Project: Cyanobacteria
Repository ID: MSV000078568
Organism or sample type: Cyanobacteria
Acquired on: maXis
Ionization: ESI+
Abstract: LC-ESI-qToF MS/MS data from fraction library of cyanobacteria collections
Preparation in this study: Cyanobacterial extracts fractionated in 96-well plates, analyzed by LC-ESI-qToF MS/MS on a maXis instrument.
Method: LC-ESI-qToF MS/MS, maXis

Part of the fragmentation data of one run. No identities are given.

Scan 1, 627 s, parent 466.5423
263.0529 100
271.3161 96
407.8766 88
242.2815 87
397.2941 77
463.5094 73
158.9609 71
236.0239 69
240.1544 69
464.7443 69
464.3099 65
226.9498 60

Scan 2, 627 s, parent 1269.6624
635.3212 100
636.3243 46
637.3201 11
638.3299 10
634.3177 7
657.3022 7
635.0304 5
658.2941 5
1126.6974 4
563.3000 4
635.5020 4
513.2441 3
226.9460 3
242.9322 3

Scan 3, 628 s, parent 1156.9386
635.3192 100
636.3240 52
637.3367 17
430.9119 10
875.5594 9
894.8580 9
295.9472 8
657.3058 8
294.9414 8
711.5892 7
158.9659 7
472.9064 7
391.0980 7
509.3108 7
643.2675 7
447.9084 7
801.6578 7
1083.2715 7

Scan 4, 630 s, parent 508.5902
216.9046 100
506.3088 80
306.8860 79
505.3089 75
474.3891 74
491.5610 72
226.9510 67
385.1937 67
504.6738 66
256.2891 64
227.9520 62
270.3178 61
158.9589 59
490.2645 59
506.4505 59
429.3610 57
465.3808 57
315.7897 46

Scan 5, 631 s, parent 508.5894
306.8868 100
308.8914 79
506.5596 60
506.3298 59
242.9299 51
267.0804 44
298.8988 41
506.5002 41
407.1811 39
375.8820 38
268.1418 37
437.1811 37
226.9500 36
262.8977 36
437.1353 36
489.1615 36
227.9451 35
254.9839 35

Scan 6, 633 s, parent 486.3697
226.9521 100
483.5333 84
208.0546 59
484.5336 59
431.2689 55
216.9237 50
352.7988 36
375.2053 36
434.8994 32
484.3283 31
429.3759 30
352.8981 30
484.4879 30
416.9705 29
359.0273 26
450.2699 25
483.2325 23
307.8981 23

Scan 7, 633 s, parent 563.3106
561.2841 100
226.9502 51
362.9258 44
435.2491 34
536.3033 33
158.9639 31
535.2928 31
535.2725 27
430.9143 22
447.2177 22
461.2277 17
534.2540 16
474.2487 15
533.2585 13
436.2565 12
537.2893 12
475.2583 11
515.2432 10

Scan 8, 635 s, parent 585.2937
447.9017 100
583.4397 81
275.1026 75
226.9518 64
555.3310 64
259.1582 63
538.2418 60
310.9060 58
430.9078 58
558.2945 58
410.2113 56
169.1078 55
509.7376 55
431.1723 51
348.8469 49
243.9384 48
449.0928 48
452.3795 37

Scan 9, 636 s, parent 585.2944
487.2173 100
516.2565 97
458.3603 71
158.9613 63
516.4867 61
243.1060 59
488.2177 59
519.2994 59
197.9722 53
474.1927 51
554.2199 50
314.0302 49
184.8909 47
540.2570 47
302.8694 46
456.8574 46
473.1972 43
226.9540 41

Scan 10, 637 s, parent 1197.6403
563.3028 100
635.3228 58
564.3049 46
636.3278 27
585.2830 15
226.9523 14
634.8776 12
637.3293 10
563.3843 7
586.2850 7
362.9249 7
430.9151 6
565.3104 6
381.2963 5
498.8999 5
587.3073 5
1129.2242 5
442.4617 4

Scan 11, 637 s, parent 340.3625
340.3582 100
338.3387 14
262.1467 4
338.6954 4
162.9074 4
321.3130 4
303.2957 4
264.1193 3
322.3127 3

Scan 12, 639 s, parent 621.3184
561.2874 100
562.2896 77
619.4479 43
226.9474 33
352.9006 32
593.2761 30
582.9932 30
200.9592 28
589.2827 28
393.1833 28
516.2520 27
523.5884 27
619.5829 27
506.2346 27
562.2145 27
184.9274 26
479.2210 26
564.2504 23

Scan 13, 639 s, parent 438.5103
214.2566 100
329.2426 98
301.1730 69
322.8673 64

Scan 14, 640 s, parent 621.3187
561.2874 100
562.2887 50
158.9614 31
594.2867 30
619.4339 27
593.2756 25
488.2747 23
461.2324 23
262.8858 21
462.2471 19
592.3159 18
619.2493 18
446.2072 18
226.9537 18
249.1517 17
561.3477 17
444.1938 16
447.2148 15

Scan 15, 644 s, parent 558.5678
461.2339 100
535.2998 73
535.2706 65
447.2142 60
507.2787 46
435.2515 43
434.2490 39
433.2010 36
525.3303 31
157.8385 30
516.5311 30
188.9067 29
502.8911 28
535.3865 28
421.2323 27
162.9375 27
352.9015 27
362.9258 27

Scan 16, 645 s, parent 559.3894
435.2571 100
447.2159 79
535.2758 59
461.2232 48
433.1964 35
158.9630 31
489.2638 30
517.2594 29
520.2715 26
506.2236 26
420.2192 25
354.8928 23
462.2350 21
548.2744 21
433.2345 20
557.4375 20
507.2736 18
519.2435 18

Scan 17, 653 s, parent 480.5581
441.2917 100
442.2971 41
478.8988 38
452.1480 32
254.2858 30
468.4206 30
256.3051 29
443.3209 29
122.9497 28
270.3141 26
468.8300 25
209.9724 24
461.4896 24
215.8269 23
242.2772 17

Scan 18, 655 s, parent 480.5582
441.3054 100
242.2831 47
182.0549 37
228.2694 31
257.3065 31
254.2840 27
315.1565 27
434.8711 25
442.2924 25
478.4936 25
381.3005 25
439.1399 25

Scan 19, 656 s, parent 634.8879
226.9506 100
362.9276 99
430.9146 65
561.2853 32
158.9634 30
498.8972 19
294.9403 16
227.9545 15
364.9428 13
566.8950 12
171.8052 12
104.0113 11
431.9226 10
137.1321 9
231.1600 9
589.3894 9
632.4255 9
563.2932 8

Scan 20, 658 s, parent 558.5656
461.2326 100
535.2706 64
534.2596 51
535.3039 49
435.2576 48
558.5644 47
447.2084 40
506.2249 37
184.8846 34
352.8170 32
377.2031 31
434.2507 31
517.2442 31
556.8608 31
378.8633 31
216.9182 28
226.9559 28
321.1487 28

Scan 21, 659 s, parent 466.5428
226.9482 100
158.9580 74
132.9845 69
362.9239 66
440.2193 55
391.1717 54
137.0803 51
324.3553 50
364.2841 50
379.2809 50
242.2898 49
90.9732 47
184.8836 41
464.5134 35
182.0769 34

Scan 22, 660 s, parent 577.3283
535.2690 100
536.2758 41
226.9508 32
575.4111 24
537.2755 18
549.3224 17
362.9446 14
330.8904 14
528.8347 13
376.8972 12
463.3028 11
235.1253 11
442.8606 11
447.8780 11
491.2145 11
493.5597 11
575.3298 11
432.1969 10

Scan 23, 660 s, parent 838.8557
226.9505 100
566.8849 45
702.8664 40
362.9237 31
634.8755 27
158.9635 25
770.8423 23
430.9157 20
227.9554 14
635.8638 13
567.8848 12
432.9006 10
177.0645 10
718.7468 9
794.3190 9
159.9710 9
525.3300 9
442.3771 8

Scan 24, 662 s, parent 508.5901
506.5237 100
441.2935 96
226.9501 81
229.2636 69
506.5639 67
134.1005 66
191.7766 65
254.2794 61
488.5288 60
474.7828 57
333.3107 56
442.3058 55
158.9661 54
271.1131 51
302.9805 51
505.9749 51
439.1568 49
487.4604 48

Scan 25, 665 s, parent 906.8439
226.9513 100
634.8812 40
702.8692 20
430.9161 19
498.8994 18
566.8917 17
158.9630 15
362.9271 15
770.8542 13
494.5658 13
294.9394 13
148.0292 11
903.5657 10
243.9479 9
395.3926 9
504.7490 8
231.0875 8
553.3774 8

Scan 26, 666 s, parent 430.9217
226.9489 100
158.9648 19
252.8695 8
428.2330 8
188.9997 7
239.0143 7
184.8791 7
318.8875 7
365.1931 6
227.9510 6
294.9422 6
429.3139 6
156.9820 6
364.9269 6
428.3041 6
320.8623 5

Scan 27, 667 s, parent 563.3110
362.9247 100
226.9488 60
430.9085 59
447.2137 57
535.3065 48
294.9385 41
535.2715 35
158.9619 33
435.2522 28
434.2442 27
433.2050 26
461.2336 26
561.3931 25
517.2582 23
534.2610 21
536.2826 17
536.2994 17
508.2983 16

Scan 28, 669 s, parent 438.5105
301.1720 100
242.2858 86
239.9414 80
330.8690 70
211.1155 65
402.7672 58
295.9469 57
138.0915 55
263.8635 55
333.3391 54
267.2821 51
284.0106 51
373.1858 51
308.8859 50
105.9504 49
185.8228 49
270.3103 49
371.1528 49

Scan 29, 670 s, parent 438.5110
371.1619 100
215.2537 96
339.7728 96
262.8623 89
242.2839 85
141.1606 83
302.3637 83
184.8907 81
436.4117 77
408.4513 75
406.7114 74
434.2191 74
173.8930 68
381.1833 68
395.9818 68
201.1407 66
331.1190 66
356.2121 66

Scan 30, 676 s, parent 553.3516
497.2771 100
498.2793 27
441.2158 10
499.2815 6
550.5900 5
551.6049 4

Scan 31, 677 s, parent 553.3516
497.2787 100
498.2843 42
441.2198 17
553.3533 14
550.6256 12
226.9513 11
499.2924 10
311.3099 9
519.8306 8
332.2286 8
294.9333 7
308.3251 7
385.1555 7
293.1566 7
546.7673 7
387.1485 7
441.2989 7
500.3049 6

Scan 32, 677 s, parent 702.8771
226.9505 100
430.9120 77
158.9650 32
362.9238 30
498.9009 27
566.8895 25
567.9155 11
634.9155 10
494.5648 9
634.8649 9
295.9440 8
362.8546 8
636.8628 8
481.5110 8
627.3652 8
453.1344 8
132.0776 8
205.0751 8

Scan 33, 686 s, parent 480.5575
135.0492 100
283.1827 96
464.5121 91
201.1293 77
229.2903 75
354.2726 74
256.2982 72
277.1695 72
441.3068 70
477.2765 70
477.5224 70
257.3061 68
285.2933 68
242.2748 66
256.2664 66

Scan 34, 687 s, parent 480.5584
257.2612 100
270.3199 92
452.4980 92
175.9487 90
271.3320 83
254.2819 81
464.4647 81
442.2973 79
468.0920 77
478.4576 75
174.9364 73

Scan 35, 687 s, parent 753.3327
515.2418 100
537.2217 54
516.2468 34
711.3726 25
709.3746 20
538.2316 19
488.2491 18
226.9517 17
710.3884 14
430.9212 13
362.9176 13
712.3571 12
487.2533 11
106.9710 9
516.4768 9
395.7240 8
158.9632 8
660.2883 8

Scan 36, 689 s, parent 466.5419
226.9464 100
158.9714 59
397.0520 55
261.0641 45
410.1011 45
357.1546 42
401.0001 42
362.9429 38
432.2708 38
329.0461 37
353.2647 37
448.2355 37
464.5199 26

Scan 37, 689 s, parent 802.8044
226.9496 100
362.9204 34
498.8960 23
430.9076 20
634.8676 16
397.0271 15
799.6608 12
135.0489 11
158.9589 10
197.0233 9
263.1295 9
217.2551 8
402.3658 8
264.1151 8
350.1443 8
522.5962 8
420.8272 8
592.7967 8

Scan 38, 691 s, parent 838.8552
226.9492 100
702.8684 46
430.9142 34
566.8883 20
362.9248 19
634.8737 16
158.9624 12
498.9058 9
770.8528 7
567.8917 7
362.9988 6
294.9350 6
243.9355 5
428.8738 5
242.9232 5
666.7858 5
669.3014 4
838.8457 4

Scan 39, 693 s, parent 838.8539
226.9484 100
702.8653 89
566.8878 88
430.9112 47
634.8711 31
362.9248 30
158.9643 29
227.9517 18
294.9388 15
703.8627 12
498.9015 12
431.9194 12
428.9266 10
770.8501 10
215.1428 9
90.9810 8
768.8090 8
324.9010 7

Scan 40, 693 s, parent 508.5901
506.5592 100
210.1162 85
376.8784 67
439.3813 64
284.2925 61
442.2939 57
268.2991 56
264.9251 55
373.2128 55
398.9141 55
270.3235 53
339.2300 53
122.0551 51
239.2360 51
273.1319 51
302.1686 51
451.7898 51
505.4996 51

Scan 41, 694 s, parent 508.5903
226.9467 100
506.5790 99
441.2952 97
506.5231 80
353.2291 77
306.9012 74
257.3068 72
242.2860 69
256.2951 66
471.7912 66
505.3039 65
271.2838 62
282.3233 61
463.0689 59
469.3130 59
238.1480 58
371.3013 57
240.2690 55

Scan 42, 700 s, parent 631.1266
226.9499 100
362.9255 79
430.9157 62
498.8980 45
158.9640 34
566.8887 18
629.5361 15
235.1322 14
629.3663 13
628.6176 13
379.9300 12
227.9531 12
544.6289 11
628.3964 10
219.0994 10
431.9095 10
90.9736 9
442.9899 9

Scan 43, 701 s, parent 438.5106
301.1776 100
371.1628 96
254.2253 72
252.7803 62
301.2103 62
158.9661 57
253.8669 55
214.2532 54
186.8855 53
270.3140 53
394.9453 53
436.3541 51
367.2658 50
226.9489 47
372.1727 47

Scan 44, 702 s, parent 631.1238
226.9506 100
362.9273 61
158.9639 35
430.9125 34
631.1160 23
498.8989 23
566.8968 14
628.4575 13
235.1595 11
628.5024 11
406.0981 10
499.9132 10
343.2215 9
294.9264 9
556.8460 9
628.8917 9
598.8912 9
159.9639 8

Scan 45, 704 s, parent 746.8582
709.3798 100
710.3796 57
226.9506 27
711.3803 18
494.5566 10
158.9606 9
551.7897 7
221.1066 7
268.8493 7
495.5749 7
227.9532 7
471.1499 7
338.2223 7
675.5650 7
195.0006 7
459.1694 7
684.7994 7
341.2047 6

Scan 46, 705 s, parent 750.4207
709.3764 100
710.3817 56
711.3782 49
712.3837 32
226.9484 19
746.8421 14
747.8461 7
693.3507 7
362.9243 6
695.3431 6
750.4128 5
713.3879 5
709.4762 5
494.5660 5
495.5680 4
430.9064 4
692.2459 4
704.9131 4

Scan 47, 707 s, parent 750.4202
709.3771 100
711.3771 60
710.3813 52
712.3759 23
713.3751 7
746.8428 4
693.3482 4
226.9489 3
747.8539 3

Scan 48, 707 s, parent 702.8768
226.9503 100
430.9127 57
158.9627 30
362.9255 20
566.8803 17
294.9398 14
634.8703 13
498.8988 13
345.1521 9
289.0974 9
227.9511 6
233.0329 6
641.1012 6
252.8709 5
499.8973 5
642.0086 5
698.9922 5
157.1412 5

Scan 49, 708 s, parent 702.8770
226.9489 100
430.9122 98
498.9003 40
362.9238 37
158.9629 26
345.1624 25
566.8834 18
634.8783 14
147.1152 12
498.9436 9
215.9780 8
401.2179 8
277.1721 8
405.2106 7
402.2124 7
567.3774 7
434.7531 7
340.9579 7

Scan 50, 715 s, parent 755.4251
711.3774 100
712.3795 59
710.3812 33
713.3831 20
752.4033 6
714.3808 6
709.3734 5
753.4131 4
226.9489 4
751.4085 4

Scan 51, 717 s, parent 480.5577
256.2992 100
441.2937 87
155.1740 57
177.1067 57
445.2529 54
256.2658 53
446.3918 53
270.3064 51
226.9488 50
349.1730 50
414.3239 49
258.2814 41
478.5215 36

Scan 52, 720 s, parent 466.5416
226.9492 100
242.2757 60
464.4964 47
265.9587 41
227.9571 39
447.4520 37
209.2596 33
271.2823 33
362.9198 31

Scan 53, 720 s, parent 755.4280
711.3780 100
712.3789 60
710.3808 45
713.3805 15
695.3455 11
694.3586 4
714.3936 4
709.3734 3

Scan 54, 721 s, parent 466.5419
226.9477 100
159.9682 89
243.2802 89
228.9552 86
256.2975 84
158.9578 82
263.0561 82
242.2838 80
214.2531 66
397.0309 64

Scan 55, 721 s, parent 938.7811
226.9496 100
430.9079 21
362.9260 18
635.8789 18
498.9019 14
634.8726 14
158.9624 13
770.8527 13
431.9066 12
278.9908 12
702.8606 11
498.9547 11
500.9350 10
227.9655 9
363.9208 9
739.0297 9
935.6769 8
828.7031 8

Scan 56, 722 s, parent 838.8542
226.9506 100
566.8908 38
430.9121 35
702.8610 25
634.8805 16
770.8565 12
362.9257 11
158.9622 9
498.9218 9
636.8961 7
703.8699 7
800.3073 6
363.9440 6
380.9047 6
433.0225 6
437.1866 6
488.8694 6
557.5905 6

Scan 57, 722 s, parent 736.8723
226.9505 100
430.9101 43
158.9608 22
381.2926 17
362.9323 15
558.8836 14
498.8917 13
623.3098 11
494.5695 10
431.9239 10
261.0598 10
702.9293 10
205.0413 9
678.5144 9
734.8168 9
397.0649 9
243.9451 8
399.0248 8

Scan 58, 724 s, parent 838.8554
226.9505 100
566.8891 46
702.8676 27
430.9162 25
362.9272 21
634.8780 15
294.9367 14
770.8526 12
158.9613 11
498.9020 8
363.9586 6
586.4485 6
431.9189 6
585.4512 5
635.8760 5
750.3082 5
583.9112 5
835.6482 5

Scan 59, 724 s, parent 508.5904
506.5702 100
163.1514 75
490.7924 73
453.7785 72
242.2534 66
319.8128 66
158.9635 64
254.2919 64
441.2883 63
426.4904 61
226.9459 58
256.2572 55
493.5565 55
506.6823 54
135.9529 52
343.1678 52
467.4903 52
430.9099 51

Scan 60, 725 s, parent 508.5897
506.5735 100
506.5122 84
505.8156 66
270.3127 65
282.2816 62
464.5137 58
226.9389 55
447.8981 54
297.3275 51
422.8544 50
441.1505 50
484.1853 50
132.9636 49
381.2986 49
471.0840 49
284.3214 45
493.5344 43
256.3043 42
